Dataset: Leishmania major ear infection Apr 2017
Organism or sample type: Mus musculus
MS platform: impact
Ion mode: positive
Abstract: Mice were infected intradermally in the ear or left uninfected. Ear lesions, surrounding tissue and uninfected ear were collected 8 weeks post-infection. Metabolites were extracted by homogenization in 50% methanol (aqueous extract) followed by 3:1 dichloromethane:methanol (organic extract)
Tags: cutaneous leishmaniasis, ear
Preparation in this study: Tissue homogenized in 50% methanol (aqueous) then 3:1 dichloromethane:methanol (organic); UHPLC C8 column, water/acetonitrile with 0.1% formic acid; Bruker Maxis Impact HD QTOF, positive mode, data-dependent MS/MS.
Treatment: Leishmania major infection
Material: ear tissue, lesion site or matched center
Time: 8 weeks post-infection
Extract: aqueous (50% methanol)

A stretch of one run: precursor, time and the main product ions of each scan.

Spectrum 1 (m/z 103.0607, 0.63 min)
{77.047, 14} {84.966, 11} {88.031, 6} {95.059, 33} {96.057, 5} {101.026, 6} {103.060, 100}

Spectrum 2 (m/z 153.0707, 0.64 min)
{79.001, 7} {80.032, 6} {80.058, 16} {88.997, 7} {90.992, 7} {92.055, 13} {96.001, 15} {97.001, 7} {100.012, 9} {107.012, 8} {107.040, 6} {108.048, 7} {109.047, 18} {110.016, 7} {110.041, 100} {111.046, 6} {113.021, 7} {118.928, 7} {119.035, 8} {124.023, 6} {124.068, 6} {126.051, 10} {134.949, 22} {135.037, 8} {136.019, 14} {136.043, 22} {136.935, 8} {153.071, 15}

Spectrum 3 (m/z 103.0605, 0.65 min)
{77.046, 7} {84.967, 7} {87.001, 4} {88.030, 8} {95.059, 21} {103.060, 100}

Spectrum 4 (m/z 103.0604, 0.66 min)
{77.047, 6} {84.968, 5} {88.029, 9} {95.057, 29} {97.015, 7} {103.060, 100}

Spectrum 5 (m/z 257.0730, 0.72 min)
{74.986, 15} {80.056, 16} {84.052, 87} {84.088, 35} {84.967, 84} {86.103, 100} {98.066, 15} {98.990, 92} {100.031, 14} {104.113, 27} {108.051, 17} {114.060, 17} {116.999, 20} {125.006, 94} {127.054, 17} {140.995, 27} {143.095, 16} {146.032, 18} {154.948, 19} {159.002, 33} {168.986, 24} {177.012, 48} {184.086, 14} {203.942, 16} {204.983, 17} {205.003, 45} {234.957, 52} {236.955, 15}

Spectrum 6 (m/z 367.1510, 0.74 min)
{84.054, 41} {103.058, 25} {120.084, 39} {130.071, 55} {132.087, 24} {143.074, 30} {144.086, 82} {145.086, 21} {152.067, 21} {155.079, 24} {156.086, 100} {158.103, 33} {160.082, 60} {168.083, 26} {170.064, 49} {172.084, 37} {180.082, 31} {182.062, 40} {184.079, 53} {188.989, 22} {192.108, 21} {196.075, 38} {200.080, 25} {202.092, 35} {229.101, 23} {230.084, 60} {269.326, 25} {349.144, 30}

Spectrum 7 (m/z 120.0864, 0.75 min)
{77.046, 6} {91.061, 19} {93.077, 10} {95.056, 10} {97.000, 2} {102.052, 3} {103.060, 100} {104.063, 7} {105.051, 25} {118.071, 5} {120.086, 77}

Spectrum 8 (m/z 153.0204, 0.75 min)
{80.026, 10} {80.058, 9} {82.035, 10} {82.049, 10} {84.965, 8} {89.029, 8} {92.055, 14} {97.017, 20} {102.029, 14} {103.015, 15} {104.007, 21} {105.997, 13} {110.042, 100} {110.984, 10} {111.017, 12} {111.037, 34} {112.092, 9} {116.006, 10} {120.048, 10} {125.006, 10} {127.975, 11} {134.947, 64} {135.040, 21} {136.020, 38} {136.045, 50} {136.929, 11} {137.042, 20} {153.017, 13}

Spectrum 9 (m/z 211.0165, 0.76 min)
{74.981, 18} {84.091, 14} {84.966, 100} {92.020, 12} {102.978, 12} {110.073, 11} {118.939, 16} {120.087, 12} {120.986, 23} {125.993, 18} {128.991, 13} {129.971, 12} {133.987, 15} {141.979, 11} {142.990, 28} {143.995, 12} {154.949, 16} {161.015, 10} {169.925, 15} {170.908, 11} {174.987, 29} {176.989, 20} {177.010, 23} {179.018, 14} {180.969, 12} {186.963, 12} {188.931, 14} {203.945, 12}

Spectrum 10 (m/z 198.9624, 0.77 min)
{74.988, 14} {84.966, 22} {95.072, 15} {96.018, 12} {97.004, 13} {102.041, 9} {102.973, 12} {107.957, 17} {108.964, 10} {114.979, 9} {116.996, 10} {128.029, 10} {128.112, 10} {140.965, 10} {140.981, 23} {142.024, 12} {143.007, 14} {163.971, 10} {168.027, 10} {170.971, 9} {172.954, 20} {174.987, 100} {176.984, 34} {178.992, 11} {188.971, 15} {192.986, 10} {194.990, 9} {198.962, 9}

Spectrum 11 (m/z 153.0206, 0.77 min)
{79.010, 12} {80.057, 9} {92.992, 10} {95.000, 28} {100.969, 10} {104.002, 100} {105.001, 11} {105.964, 11} {107.045, 13} {108.026, 14} {108.058, 10} {110.040, 90} {110.067, 33} {110.979, 9} {111.043, 8} {111.063, 9} {112.058, 9} {113.981, 8} {114.000, 11} {115.016, 10} {128.022, 7} {133.987, 9} {134.947, 20} {135.037, 66} {136.021, 36} {136.043, 46} {137.020, 8} {137.051, 7}

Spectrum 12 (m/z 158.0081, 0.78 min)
{79.003, 18} {85.018, 4} {90.954, 4} {95.053, 4} {97.014, 25} {97.977, 4} {98.025, 5} {101.070, 4} {104.004, 6} {105.000, 5} {106.998, 8} {108.969, 5} {113.967, 6} {115.973, 9} {116.950, 4} {116.984, 6} {120.968, 8} {125.003, 15} {130.012, 5} {133.984, 58} {134.944, 5} {134.988, 10} {135.949, 8} {142.989, 100} {143.992, 10} {144.132, 5} {146.059, 4} {152.000, 8}

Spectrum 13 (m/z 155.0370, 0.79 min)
{81.079, 13} {82.018, 9} {85.021, 9} {85.993, 13} {88.998, 8} {92.034, 11} {95.997, 10} {96.022, 17} {97.001, 10} {104.003, 100} {104.996, 11} {106.885, 10} {110.972, 9} {111.057, 11} {115.021, 10} {115.974, 12} {118.039, 14} {119.024, 15} {124.979, 11} {128.991, 9} {131.006, 13} {133.986, 21} {134.949, 15} {136.932, 8} {137.038, 25} {137.075, 12} {142.989, 49} {152.959, 15}

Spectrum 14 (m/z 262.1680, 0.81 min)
{84.088, 28} {84.965, 32} {85.035, 100} {85.068, 9} {86.101, 29} {87.039, 14} {95.056, 9} {100.049, 12} {102.063, 11} {112.120, 10} {118.925, 12} {119.009, 19} {120.085, 27} {131.086, 11} {140.992, 14} {142.041, 15} {166.090, 13} {168.986, 22} {172.957, 13} {179.020, 13} {179.974, 11} {186.995, 17} {200.137, 14} {205.009, 27} {211.013, 16} {234.957, 71} {252.927, 11} {252.964, 11}

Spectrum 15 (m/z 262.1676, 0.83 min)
{84.058, 23} {84.089, 16} {85.035, 67} {86.105, 25} {102.978, 30} {103.061, 27} {116.028, 15} {120.086, 100} {134.986, 20} {158.002, 20} {165.006, 20} {168.930, 16} {168.985, 27} {170.975, 16} {171.975, 15} {176.971, 20} {186.971, 20} {186.997, 15} {190.963, 17} {201.964, 16} {202.936, 14} {205.003, 21} {215.965, 14} {221.057, 15} {228.129, 19} {234.951, 22} {244.936, 16} {262.170, 16}

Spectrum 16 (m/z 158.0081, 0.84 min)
{79.004, 13} {84.967, 3} {88.988, 4} {90.956, 6} {91.052, 3} {94.997, 8} {96.986, 3} {97.014, 31} {99.020, 6} {100.949, 4} {104.002, 42} {105.004, 3} {106.995, 8} {113.975, 6} {118.948, 6} {124.976, 7} {125.008, 13} {126.036, 4} {133.985, 46} {134.944, 5} {135.947, 3} {136.827, 5} {137.094, 4} {138.975, 5} {142.990, 100} {143.989, 10} {151.994, 5} {152.952, 6}

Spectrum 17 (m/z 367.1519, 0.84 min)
{97.035, 23} {110.076, 36} {117.064, 33} {120.082, 46} {130.073, 27} {136.070, 28} {144.087, 66} {146.064, 24} {156.084, 77} {157.092, 74} {158.062, 25} {158.095, 26} {160.081, 46} {168.087, 67} {169.090, 36} {170.066, 49} {182.064, 46} {183.073, 33} {184.081, 100} {186.097, 42} {202.089, 39} {212.079, 31} {230.087, 30} {238.926, 26} {305.867, 24} {323.869, 38} {332.114, 59} {367.147, 31}

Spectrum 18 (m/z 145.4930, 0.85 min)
{74.981, 19} {82.045, 11} {84.020, 19} {84.088, 50} {84.968, 37} {86.103, 13} {95.014, 11} {97.001, 19} {104.003, 7} {105.001, 7} {107.972, 13} {117.020, 10} {119.011, 10} {120.987, 13} {122.984, 10} {124.978, 9} {127.048, 8} {133.986, 39} {134.096, 8} {134.987, 16} {142.989, 100}

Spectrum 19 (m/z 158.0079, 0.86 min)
{79.005, 7} {83.067, 2} {84.050, 3} {88.958, 4} {90.951, 2} {91.049, 3} {97.014, 24} {97.982, 3} {99.024, 4} {103.032, 2} {104.003, 13} {106.997, 5} {107.022, 5} {109.033, 3} {113.006, 4} {113.970, 7} {115.003, 2} {115.973, 7} {120.931, 2} {120.975, 3} {124.980, 11} {125.008, 12} {126.977, 3} {133.984, 29} {142.990, 100} {143.992, 3} {151.994, 3} {152.959, 4}

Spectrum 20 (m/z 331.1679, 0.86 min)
{79.061, 3} {93.076, 4} {103.060, 12} {105.051, 3} {107.056, 2} {112.058, 3} {120.087, 100} {121.090, 12} {125.074, 3} {131.052, 7} {166.090, 16} {173.010, 2} {176.046, 2} {186.999, 3} {288.892, 2} {296.910, 4} {313.213, 2} {313.912, 2}

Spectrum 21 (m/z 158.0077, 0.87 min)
{74.959, 4} {79.004, 25} {85.996, 6} {90.956, 11} {93.048, 4} {94.996, 4} {97.014, 35} {97.975, 11} {103.999, 12} {106.998, 7} {107.013, 4} {111.968, 5} {112.079, 5} {115.979, 5} {116.986, 11} {118.951, 4} {124.980, 17} {125.007, 23} {130.071, 8} {133.986, 69} {134.957, 8} {135.985, 6} {142.068, 4} {142.990, 100} {143.991, 10} {152.959, 5} {153.011, 5} {154.962, 4}

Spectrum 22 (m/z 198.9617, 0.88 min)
{84.965, 17} {85.034, 9} {88.958, 10} {90.953, 9} {96.048, 9} {96.995, 10} {98.020, 21} {100.999, 9} {104.000, 13} {104.999, 10} {105.012, 10} {107.024, 17} {120.964, 9} {125.966, 11} {131.023, 16} {132.968, 12} {137.053, 14} {140.990, 10} {153.960, 9} {156.039, 10} {156.979, 18} {158.968, 23} {165.011, 11} {168.988, 9} {174.984, 100} {176.985, 38} {188.980, 14} {194.999, 19}

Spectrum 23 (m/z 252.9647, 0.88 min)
{86.101, 4} {94.048, 4} {128.026, 4} {130.071, 4} {137.051, 16} {139.002, 4} {140.023, 4} {146.998, 4} {154.948, 5} {154.988, 4} {156.983, 4} {170.971, 5} {174.990, 9} {177.013, 6} {185.118, 5} {186.998, 6} {195.119, 10} {200.934, 4} {203.940, 6} {204.951, 4} {205.008, 10} {209.005, 4} {213.927, 5} {216.939, 14} {234.955, 100} {236.952, 8} {248.957, 4} {252.963, 42}

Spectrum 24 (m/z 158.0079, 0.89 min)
{78.988, 6} {79.003, 9} {79.989, 2} {84.051, 2} {84.085, 3} {97.013, 30} {104.002, 20} {104.998, 3} {106.969, 8} {107.000, 8} {111.968, 3} {114.000, 4} {114.979, 3} {115.972, 11} {116.014, 3} {118.946, 5} {124.982, 11} {125.009, 17} {125.981, 3} {130.077, 3} {130.981, 3} {133.985, 42} {134.982, 2} {135.986, 3} {136.951, 4} {142.989, 100} {143.989, 11} {152.960, 4}

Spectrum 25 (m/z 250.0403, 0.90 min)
{84.090, 17} {97.080, 8} {99.964, 9} {103.062, 12} {103.999, 8} {112.046, 10} {112.976, 10} {120.059, 19} {120.087, 24} {122.983, 12} {123.061, 8} {130.094, 8} {137.053, 14} {158.130, 12} {165.977, 9} {170.949, 9} {174.988, 16} {175.995, 8} {176.047, 8} {178.061, 16} {185.060, 11} {194.051, 13} {196.065, 13} {200.953, 8} {203.059, 16} {222.048, 10} {234.954, 100} {240.062, 13}

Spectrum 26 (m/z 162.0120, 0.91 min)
{78.992, 13} {79.006, 13} {79.066, 12} {84.967, 20} {88.032, 12} {88.963, 11} {91.060, 10} {94.990, 10} {97.001, 21} {97.965, 10} {100.083, 9} {102.977, 13} {103.060, 12} {104.003, 91} {110.041, 10} {116.974, 15} {117.007, 10} {119.037, 13} {120.084, 28} {123.009, 9} {128.065, 9} {128.990, 9} {133.094, 13} {133.985, 49} {134.110, 15} {134.944, 9} {140.995, 11} {142.990, 100}

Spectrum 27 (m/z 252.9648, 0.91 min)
{89.079, 4} {98.064, 3} {110.079, 4} {119.084, 4} {120.058, 3} {120.088, 9} {125.074, 4} {135.008, 3} {136.068, 6} {137.049, 9} {138.015, 3} {167.921, 3} {168.927, 5} {186.994, 3} {188.955, 3} {195.114, 17} {195.917, 3} {198.936, 7} {199.940, 3} {203.947, 3} {205.003, 14} {213.923, 4} {216.949, 8} {217.949, 4} {234.954, 100} {235.959, 6} {236.955, 5} {252.964, 27}

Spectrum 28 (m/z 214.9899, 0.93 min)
{84.027, 9} {84.967, 100} {86.100, 16} {86.990, 8} {100.999, 10} {102.060, 8} {102.976, 17} {103.981, 8} {105.084, 10} {116.022, 8} {120.842, 10} {122.976, 11} {125.075, 14} {130.086, 12} {140.992, 16} {143.014, 8} {157.086, 7} {157.101, 7} {159.000, 15} {160.053, 8} {169.989, 9} {177.013, 12} {179.001, 7} {184.074, 8} {186.996, 16} {188.928, 8} {198.964, 12} {203.945, 11}

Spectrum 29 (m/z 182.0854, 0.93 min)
{74.958, 10} {79.067, 6} {84.966, 21} {90.953, 19} {91.061, 10} {94.997, 40} {95.054, 16} {97.975, 37} {104.002, 100} {105.051, 7} {113.969, 25} {118.950, 8} {119.053, 19} {120.986, 10} {123.048, 20} {133.986, 27} {134.945, 8} {136.079, 11} {136.953, 9} {142.987, 14} {150.059, 11} {152.957, 23} {159.976, 8} {165.059, 7} {165.802, 7} {170.968, 18} {174.971, 8} {176.985, 8}

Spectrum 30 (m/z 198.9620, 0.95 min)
{84.022, 8} {84.967, 72} {93.027, 19} {103.016, 9} {104.003, 17} {104.997, 10} {107.024, 14} {110.077, 12} {128.968, 9} {143.003, 9} {149.035, 16} {154.917, 10} {155.006, 11} {156.978, 9} {158.006, 10} {158.975, 19} {170.965, 33} {172.958, 8} {174.980, 100} {175.983, 10} {176.986, 45} {178.984, 8} {179.029, 15} {180.007, 10} {188.978, 34} {190.969, 9} {192.985, 32} {193.981, 9}
